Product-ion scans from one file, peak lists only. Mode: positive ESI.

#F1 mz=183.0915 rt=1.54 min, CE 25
- Intense (30-100%): 183.091
- Faint (0-10%): 70.066 / 155.118 / 86.097 / 127.123

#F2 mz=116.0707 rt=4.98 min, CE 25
- Intense (30-100%): 70.066
- Moderate (10-30%): 116.071

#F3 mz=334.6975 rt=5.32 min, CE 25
- Intense (30-100%): 70.066
- Faint (0-10%): 86.097 / 214.129 / 189.040 / 142.097 / 71.069 / 84.081 / 183.149 / 50.917 / 311.181 / 120.081

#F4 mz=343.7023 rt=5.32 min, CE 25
- Intense (30-100%): 70.066
- Moderate (10-30%): 229.154
- Faint (0-10%): 214.129 / 197.103 / 71.069 / 112.087 / 169.108 / 278.155 / 230.158 / 50.917 / 157.108 / 142.097 / 311.182 / 120.081

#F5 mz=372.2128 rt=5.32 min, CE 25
- Intense (30-100%): 70.066 / 278.155
- Faint (0-10%): 142.097 / 86.097 / 214.130 / 286.176 / 71.069 / 229.154 / 183.149 / 120.081 / 320.699 / 306.115

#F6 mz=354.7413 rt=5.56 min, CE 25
- Intense (30-100%): 70.066 / 298.199 / 86.097 / 354.741 / 183.149 / 211.144
- Moderate (10-30%): 175.119 / 298.701
- Faint (0-10%): 331.666 / 72.081 / 104.053 / 184.152 / 271.176 / 116.070 / 331.657 / 332.155 / 345.663 / 96.885

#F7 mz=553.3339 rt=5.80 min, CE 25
- Intense (30-100%): 326.207 / 229.154 / 70.066
- Moderate (10-30%): 200.139
- Faint (0-10%): 553.335 / 230.113 / 86.097 / 325.186 / 126.055 / 228.134 / 195.112 / 155.118

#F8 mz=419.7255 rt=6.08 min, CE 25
- Intense (30-100%): 230.113 / 70.066
- Moderate (10-30%): 365.218 / 337.223 / 155.081 / 183.149
- Faint (0-10%): 217.133 / 213.086 / 245.128 / 231.116 / 252.133 / 399.201 / 86.097 / 133.060 / 366.220 / 240.170 / 71.069

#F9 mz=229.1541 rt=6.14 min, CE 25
- Intense (30-100%): 70.066
- Moderate (10-30%): 229.154

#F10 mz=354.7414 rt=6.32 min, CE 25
- Intense (30-100%): 70.066 / 229.154
- Moderate (10-30%): 270.192
- Faint (0-10%): 86.097 / 183.149 / 298.199 / 225.170 / 112.087 / 157.108 / 230.158 / 242.197 / 354.742 / 289.194 / 71.069 / 96.886

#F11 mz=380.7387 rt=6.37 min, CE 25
- Intense (30-100%): 70.066 / 229.154
- Moderate (10-30%): 209.103 / 322.186
- Faint (0-10%): 86.097 / 376.197 / 315.192 / 230.158 / 110.071 / 192.076 / 181.108 / 71.069 / 323.190 / 183.149 / 261.133 / 166.061

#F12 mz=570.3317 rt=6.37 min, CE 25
- Intense (30-100%): 570.331 / 70.066 / 247.111
- Moderate (10-30%): 183.149 / 211.144 / 86.097 / 324.227
- Faint (0-10%): 360.195 / 457.247 / 229.154 / 96.887 / 126.055 / 306.218 / 421.280 / 98.060

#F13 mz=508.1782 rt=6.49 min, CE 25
- Intense (30-100%): 508.178
- Moderate (10-30%): 70.066
- Faint (0-10%): 263.138 / 264.142 / 315.105 / 120.081 / 71.069 / 245.128 / 246.132 / 217.133 / 86.097 / 218.137 / 361.194 / 121.084 / 127.043 / 96.886

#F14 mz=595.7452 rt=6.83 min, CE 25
- Intense (30-100%): 565.747 / 566.249 / 556.742
- Moderate (10-30%): 580.746 / 428.161 / 557.244 / 581.249 / 550.749 / 595.746 / 571.741
- Faint (0-10%): 419.156 / 541.743 / 551.250 / 84.081 / 428.660 / 547.737 / 586.743 / 543.752

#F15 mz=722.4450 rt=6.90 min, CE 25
- Intense (30-100%): 722.446
- Faint (0-10%): 80.273 / 80.267 / 70.066

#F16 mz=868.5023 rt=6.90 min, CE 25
- Intense (30-100%): 868.502
- Faint (0-10%): 850.494 / 98.097

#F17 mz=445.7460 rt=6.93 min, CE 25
- Intense (30-100%): 445.746
- Faint (0-10%): 398.340 / 96.884 / 372.718

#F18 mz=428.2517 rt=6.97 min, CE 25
- Intense (30-100%): 70.066
- Moderate (10-30%): 360.191 / 297.186 / 263.138 / 397.243
- Faint (0-10%): 297.688 / 72.081 / 298.175 / 197.128 / 361.194 / 296.196 / 345.712 / 199.107 / 71.069 / 428.250 / 264.142 / 369.250 / 169.133

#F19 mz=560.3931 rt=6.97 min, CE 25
- Intense (30-100%): 560.393
- Faint (0-10%): 62.266 / 140.096

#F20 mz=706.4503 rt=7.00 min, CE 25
- Intense (30-100%): 706.451
- Faint (0-10%): 78.495 / 78.490

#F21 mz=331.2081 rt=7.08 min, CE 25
- Intense (30-100%): 331.208
- Faint (0-10%): 98.984

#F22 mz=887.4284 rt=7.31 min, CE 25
- Intense (30-100%): 887.428
- Moderate (10-30%): 756.388
- Faint (0-10%): 657.320 / 710.383 / 611.315 / 712.362 / 843.403 / 613.294 / 566.261 / 666.356 / 556.273 / 435.220 / 70.066 / 639.309 / 567.289 / 595.311 / 84.044 / 738.379

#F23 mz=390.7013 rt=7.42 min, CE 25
- Intense (30-100%): 390.701
- Moderate (10-30%): 72.081 / 341.167 / 86.097 / 318.164
- Faint (0-10%): 70.066 / 341.669 / 55.055 / 318.665 / 271.129 / 262.124 / 284.134 / 367.700 / 275.128 / 309.160 / 69.070 / 340.675 / 280.135

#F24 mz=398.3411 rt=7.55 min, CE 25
- Intense (30-100%): 398.341
- Faint (0-10%): 116.071 / 70.066 / 72.081

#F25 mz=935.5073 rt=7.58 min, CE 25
- Intense (30-100%): 360.191 / 263.138
- Moderate (10-30%): 361.194
- Faint (0-10%): 366.139 / 204.086 / 459.259 / 186.076 / 638.349 / 144.065 / 620.339 / 138.055 / 308.196 / 409.244 / 211.144 / 537.302 / 933.537 / 834.471 / 264.142

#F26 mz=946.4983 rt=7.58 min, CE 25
- Intense (30-100%): 946.498 / 865.471
- Moderate (10-30%): 865.972 / 360.191 / 763.931 / 366.139
- Faint (0-10%): 263.138 / 186.076 / 204.086 / 138.052 / 144.063 / 764.432 / 183.149 / 776.429 / 168.063 / 211.144 / 929.540 / 886.474

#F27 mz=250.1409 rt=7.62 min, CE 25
- Intense (30-100%): 250.141
- Faint (0-10%): 67.483 / 96.888

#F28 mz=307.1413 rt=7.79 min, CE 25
- Intense (30-100%): 307.141
- Faint (0-10%): 96.888

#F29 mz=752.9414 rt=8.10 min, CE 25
- Intense (30-100%): 360.191 / 263.138
- Moderate (10-30%): 361.194
- Faint (0-10%): 459.259 / 183.149 / 126.055 / 229.154 / 308.196 / 211.144 / 195.112 / 264.142 / 638.349 / 751.434 / 197.128 / 620.340 / 573.350 / 409.245 / 621.876

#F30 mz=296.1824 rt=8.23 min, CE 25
- Intense (30-100%): 296.182
- Faint (0-10%): 183.099 / 278.193

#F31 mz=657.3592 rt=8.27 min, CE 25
- Intense (30-100%): 195.075 / 464.300 / 194.067
- Moderate (10-30%): 657.362 / 446.289
- Faint (0-10%): 309.242 / 196.082 / 428.278

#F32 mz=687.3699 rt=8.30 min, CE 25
- Intense (30-100%): 195.075 / 194.067
- Moderate (10-30%): 444.273 / 462.284
- Faint (0-10%): 494.310 / 687.368 / 196.082

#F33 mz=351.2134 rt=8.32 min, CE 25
- Intense (30-100%): 351.214
- Faint (0-10%): 247.130 / 333.202 / 101.060

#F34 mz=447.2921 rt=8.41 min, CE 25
- Intense (30-100%): 447.292
- Faint (0-10%): 70.066

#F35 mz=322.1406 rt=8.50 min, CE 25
- Intense (30-100%): 322.141
- Faint (0-10%): 67.454 / 131.049 / 96.884

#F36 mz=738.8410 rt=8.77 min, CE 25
- Intense (30-100%): 499.222 / 499.723
- Moderate (10-30%): 121.065 / 518.195
- Faint (0-10%): 359.127 / 268.133 / 341.116 / 536.206 / 480.248 / 131.049 / 519.198 / 226.122

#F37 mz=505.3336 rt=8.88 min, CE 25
- Intense (30-100%): 505.334
- Faint (0-10%): 56.149

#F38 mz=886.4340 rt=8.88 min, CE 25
- Intense (30-100%): 502.230
- Moderate (10-30%): 407.193
- Faint (0-10%): 308.125 / 365.147 / 484.220

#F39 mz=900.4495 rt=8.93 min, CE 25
- Intense (30-100%): 502.230 / 421.209
- Faint (0-10%): 365.147 / 484.220

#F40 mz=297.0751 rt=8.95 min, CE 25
- Intense (30-100%): 297.075
- Moderate (10-30%): 282.052
- Faint (0-10%): 67.915

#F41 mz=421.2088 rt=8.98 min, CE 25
- Intense (30-100%): 421.209
- Faint (0-10%): 284.125

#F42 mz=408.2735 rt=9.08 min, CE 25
- Intense (30-100%): 390.264 / 408.277 / 95.086 / 154.086 / 191.179
- Moderate (10-30%): 109.101 / 391.248 / 253.216 / 81.070 / 372.254 / 135.117 / 96.045 / 113.096 / 373.237 / 209.190 / 121.101 / 67.055 / 60.045

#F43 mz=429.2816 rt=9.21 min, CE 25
- Intense (30-100%): 429.281
- Faint (0-10%): 387.234

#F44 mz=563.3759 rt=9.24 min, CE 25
- Intense (30-100%): 563.376
- Faint (0-10%): 70.066

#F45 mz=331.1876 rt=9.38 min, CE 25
- Intense (30-100%): 331.187
- Faint (0-10%): 68.032 / 98.984

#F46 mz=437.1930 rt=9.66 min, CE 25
- Intense (30-100%): 437.192
- Faint (0-10%): 303.119 / 121.065 / 70.066 / 269.137 / 122.068 / 96.887 / 96.884

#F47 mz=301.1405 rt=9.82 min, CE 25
- Intense (30-100%): 301.140
- Faint (0-10%): 245.078

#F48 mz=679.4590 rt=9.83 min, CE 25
- Intense (30-100%): 679.459
- Faint (0-10%): 70.066

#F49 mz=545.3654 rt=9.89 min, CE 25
- Intense (30-100%): 545.365
- Faint (0-10%): 503.318

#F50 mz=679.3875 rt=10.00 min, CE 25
- Intense (30-100%): 679.378
- Moderate (10-30%): 365.204 / 337.173
- Faint (0-10%): 128.032 / 566.304 / 224.089 / 661.376 / 252.120 / 546.351 / 347.193 / 319.163 / 592.355 / 460.275 / 110.021 / 154.083 / 548.284 / 278.170 / 479.269

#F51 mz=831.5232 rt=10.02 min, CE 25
- Intense (30-100%): 831.519
- Faint (0-10%): 799.493 / 769.519 / 813.508 / 497.270 / 453.245 / 70.066 / 481.276 / 751.508 / 509.307 / 437.249 / 713.459 / 795.499 / 297.155 / 226.119 / 781.482 / 593.271 / 254.174

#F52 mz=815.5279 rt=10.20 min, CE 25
- Intense (30-100%): 815.525
- Faint (0-10%): 797.515 / 437.250 / 783.497 / 735.515 / 779.505 / 753.527 / 765.487 / 717.506 / 721.500 / 375.249 / 703.483 / 679.448 / 203.878 / 747.474 / 697.460

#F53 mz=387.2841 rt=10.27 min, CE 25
- Intense (30-100%): 59.050 / 117.091
- Moderate (10-30%): 175.133
- Faint (0-10%): 233.174 / 57.034 / 108.086 / 99.081 / 146.111

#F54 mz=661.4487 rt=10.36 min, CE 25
- Intense (30-100%): 661.448
- Faint (0-10%): 619.401

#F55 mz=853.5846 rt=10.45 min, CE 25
- Intense (30-100%): 853.584
- Faint (0-10%): 853.927 / 853.243 / 853.313

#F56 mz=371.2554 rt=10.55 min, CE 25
- Intense (30-100%): 371.255 / 268.263
- Faint (0-10%): 355.069 / 91.058 / 285.009 / 353.233 / 89.060 / 73.047 / 118.977 / 133.086 / 131.049

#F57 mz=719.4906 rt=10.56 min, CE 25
- Intense (30-100%): 719.490
- Faint (0-10%): 79.944 / 677.443 / 79.939

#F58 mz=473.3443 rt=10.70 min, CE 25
- Intense (30-100%): 473.344
- Faint (0-10%): 305.156

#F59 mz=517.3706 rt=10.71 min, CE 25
- Intense (30-100%): 517.370
- Faint (0-10%): 349.182

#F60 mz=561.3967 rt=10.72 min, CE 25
- Intense (30-100%): 561.396
- Faint (0-10%): 393.208
